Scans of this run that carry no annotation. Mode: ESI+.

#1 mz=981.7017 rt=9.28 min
317.207 26
335.219 24
541.352 26
557.349 22
685.467 27
701.463 54
702.460 28
723.488 33
725.499 22
741.490 88
742.497 50
765.492 85
766.491 49
803.508 24
835.578 52
853.580 100
854.586 71
891.603 36
892.591 27
893.613 83
894.618 47
981.701 94

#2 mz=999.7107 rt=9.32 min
181.049 23
265.141 17
317.208 22
335.218 34
429.258 20
433.257 17
445.253 24
505.277 24
517.350 23
605.366 18
627.387 19
645.395 21
727.476 21
739.474 22
823.526 47
824.536 25
893.612 35
894.616 19
911.620 100
912.624 55
913.633 18
999.714 54

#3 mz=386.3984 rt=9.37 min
282.315 89
283.317 20
284.331 100
285.332 16
300.325 83
301.330 16
338.380 6
368.388 13
386.398 4

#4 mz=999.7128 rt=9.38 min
335.218 38
389.234 39
445.262 38
505.275 32
557.341 30
587.356 32
605.369 50
617.369 36
629.367 36
645.401 36
669.401 41
699.444 34
717.457 33
739.475 30
740.476 36
757.487 53
783.501 67
784.506 33
871.594 79
911.622 84
912.626 47
999.714 100

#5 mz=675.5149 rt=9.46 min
207.098 10
249.103 4
263.130 6
335.143 7
339.287 9
361.270 5
475.342 5
545.378 100
546.387 27
547.394 5
675.524 8

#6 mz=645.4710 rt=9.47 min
109.103 15
203.142 17
207.094 21
209.082 15
211.056 22
213.169 15
333.203 62
335.210 18
337.284 19
387.306 16
407.342 17
434.318 18
474.379 20
497.376 16
518.286 15
519.378 50
641.529 17
642.534 100
643.519 17
643.549 30
643.595 17
645.466 30

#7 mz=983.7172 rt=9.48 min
319.221 20
335.216 43
501.348 21
701.464 49
702.469 30
741.494 46
742.500 34
743.499 21
753.465 22
765.501 28
766.491 24
782.607 18
783.514 24
799.500 23
835.575 30
836.584 32
853.579 47
854.586 41
855.588 33
895.628 100
896.619 39
983.715 67

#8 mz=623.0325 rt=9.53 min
125.994 5
269.937 6
289.943 6
291.937 6
300.324 15
331.951 12
351.957 8
353.958 5
393.969 30
395.966 5
413.975 16
415.972 11
455.987 14
457.983 8
475.995 21
476.996 5
477.991 38
540.005 100
541.008 7
558.015 34
620.705 69
623.030 78

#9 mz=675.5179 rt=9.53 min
139.037 10
198.049 21
209.118 14
211.058 24
223.131 14
267.113 10
303.156 23
317.203 13
335.214 17
336.224 15
363.287 13
391.240 9
435.307 20
449.321 11
535.388 11
545.379 15
546.411 16
559.433 13
587.428 100
588.437 52
657.494 16
675.511 27

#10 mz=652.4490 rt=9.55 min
383.140 12
384.144 4
439.204 41
440.202 7
495.265 100
496.271 42
497.270 8
551.328 62
552.332 20
553.337 6
607.393 29
608.395 11
648.731 8
649.737 18
650.707 7

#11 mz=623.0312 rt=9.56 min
287.945 5
289.945 5
290.928 5
300.328 20
329.958 6
331.954 12
351.954 9
353.952 6
373.972 5
393.971 23
413.977 16
415.970 14
455.991 22
457.988 6
475.993 21
477.988 41
478.998 7
540.004 90
541.009 12
558.019 32
620.706 73
623.032 100

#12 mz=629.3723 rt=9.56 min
120.085 4
134.073 3
137.097 2
190.127 3
208.103 3
223.065 3
229.246 3
233.231 5
239.175 6
254.282 3
291.208 3
313.266 3
319.218 3
320.234 3
321.248 3
337.270 3
375.278 3
387.323 3
411.362 4
498.285 3
627.583 3
629.373 100

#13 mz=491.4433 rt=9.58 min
97.102 3
109.100 2
111.087 3
121.104 3
184.205 6
185.107 3
190.005 3
224.240 3
228.273 3
267.211 2
273.800 3
284.295 2
326.829 3
354.834 3
489.426 20
491.444 100

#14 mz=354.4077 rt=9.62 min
133.105 1
194.161 1
265.100 1
272.015 1
338.348 1
354.407 100

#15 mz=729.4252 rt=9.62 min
201.127 10
233.154 19
441.216 11
442.221 7
497.277 100
498.281 33
499.283 6
512.271 4

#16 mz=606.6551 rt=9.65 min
123.116 3
149.021 3
223.135 3
267.268 10
271.121 3
282.309 3
284.326 3
285.339 5
286.187 3
296.333 5
299.349 4
310.310 4
311.326 3
326.379 3
328.352 12
451.292 3
510.404 3
548.950 3
604.433 3
604.633 4
604.707 4
606.653 100

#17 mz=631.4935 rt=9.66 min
362.187 5
418.250 25
419.253 7
474.311 100
475.314 26
476.315 6
530.373 61
531.377 18
586.435 31
587.440 12

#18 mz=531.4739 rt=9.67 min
119.087 3
133.088 4
151.148 4
185.095 3
211.105 3
284.327 10
296.334 3
362.193 3
447.798 3
454.384 3
485.368 3
529.458 50
531.474 100

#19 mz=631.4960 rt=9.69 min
362.191 6
418.249 31
419.253 6
474.312 100
475.315 26
530.374 58
531.375 21
586.438 28
587.443 14

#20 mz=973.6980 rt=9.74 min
253.069 19
333.209 18
377.266 24
391.274 24
501.343 26
589.408 19
629.466 22
643.461 21
645.463 35
661.464 28
699.496 20
701.491 31
715.517 19
725.500 33
811.602 21
813.589 34
814.585 28
827.601 25
885.611 100
886.622 47
887.611 18
973.692 77

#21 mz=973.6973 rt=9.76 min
207.100 20
335.218 22
377.261 24
391.287 20
449.269 21
573.377 20
661.464 37
673.475 32
701.492 45
702.501 24
715.510 30
725.497 48
726.502 26
813.577 57
814.595 25
815.602 21
827.592 55
867.605 21
885.610 76
886.609 61
887.607 24
973.695 100

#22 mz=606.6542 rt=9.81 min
130.066 2
135.082 2
207.101 3
237.108 2
251.209 2
267.269 7
270.317 2
296.283 2
296.327 10
323.327 7
328.343 3
352.401 3
354.370 2
377.241 3
504.438 2
517.459 3
545.431 3
557.200 2
590.639 5
604.638 4
604.671 7
606.656 100

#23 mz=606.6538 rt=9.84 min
95.087 8
143.064 3
220.138 3
237.113 3
267.280 4
284.326 5
296.331 10
297.337 3
323.330 9
328.359 8
334.364 3
340.386 5
352.354 3
352.398 11
353.394 8
354.397 3
356.396 4
357.339 3
431.287 3
590.657 7
604.671 10
606.655 100

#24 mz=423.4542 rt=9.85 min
95.086 70
96.096 43
97.105 78
109.105 75
111.119 97
114.094 37
118.118 33
149.133 45
200.202 50
200.237 51
212.052 39
228.268 50
266.172 45
284.330 73
322.353 39
338.385 39
339.388 34
352.359 100
354.366 54
370.381 56
392.378 35
394.407 36

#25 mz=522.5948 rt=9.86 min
170.144 2
194.085 3
209.208 4
265.275 3
267.264 3
268.300 9
269.301 7
270.316 7
282.325 5
296.341 3
297.333 4
298.350 3
300.326 4
310.344 3
328.356 13
329.355 6
356.385 4
357.353 4
370.414 4
506.539 3
520.593 4
522.593 100

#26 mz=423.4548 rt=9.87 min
111.117 61
135.124 40
172.205 94
200.203 48
212.201 48
256.270 100
267.265 54
284.299 66
284.328 49
297.303 56
298.313 60
323.164 48
336.362 44
343.194 49
352.340 53
352.390 96
370.360 77
420.471 39
421.240 56
421.361 63

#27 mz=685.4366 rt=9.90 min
109.097 4
151.020 3
169.044 4
179.110 2
211.140 3
231.199 2
237.156 2
264.283 3
303.210 2
361.252 5
393.317 4
395.327 3
423.167 3
423.200 8
564.635 3
573.298 5
574.320 3
577.377 4
629.372 14
630.384 7
682.492 2
685.435 100

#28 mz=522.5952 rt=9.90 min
109.103 4
239.237 4
267.260 6
268.265 3
268.300 11
269.303 3
270.306 4
271.321 4
282.312 3
296.329 13
300.326 5
310.344 3
328.358 16
329.353 4
338.396 3
356.332 3
379.156 3
408.433 3
506.571 4
520.553 5
520.578 5
522.593 100

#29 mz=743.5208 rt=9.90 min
285.181 7
317.203 15
333.199 12
335.219 29
336.218 11
377.316 7
431.292 39
433.308 100
434.303 35
435.317 9
493.303 7
575.408 9
615.440 8
655.426 55
656.437 16
656.477 8
657.442 18
658.450 11
701.425 22
702.420 14
703.434 7
743.519 16

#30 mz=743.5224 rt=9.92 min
157.102 12
247.126 24
317.208 29
333.207 19
335.219 51
377.321 20
431.288 65
432.297 14
433.306 100
434.314 21
490.300 16
492.327 15
497.280 18
503.321 13
504.306 11
505.330 18
614.421 12
655.435 38
656.438 32
657.442 12
701.429 23
743.518 23

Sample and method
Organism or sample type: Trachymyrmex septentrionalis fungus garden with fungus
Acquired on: maXis
Sample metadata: strain: JKS1884; extract: dichloromethane-methanol 2:1; method: C18 reverse phase, ESI positive, maXis Q-TOF; material: fungus garden
Study: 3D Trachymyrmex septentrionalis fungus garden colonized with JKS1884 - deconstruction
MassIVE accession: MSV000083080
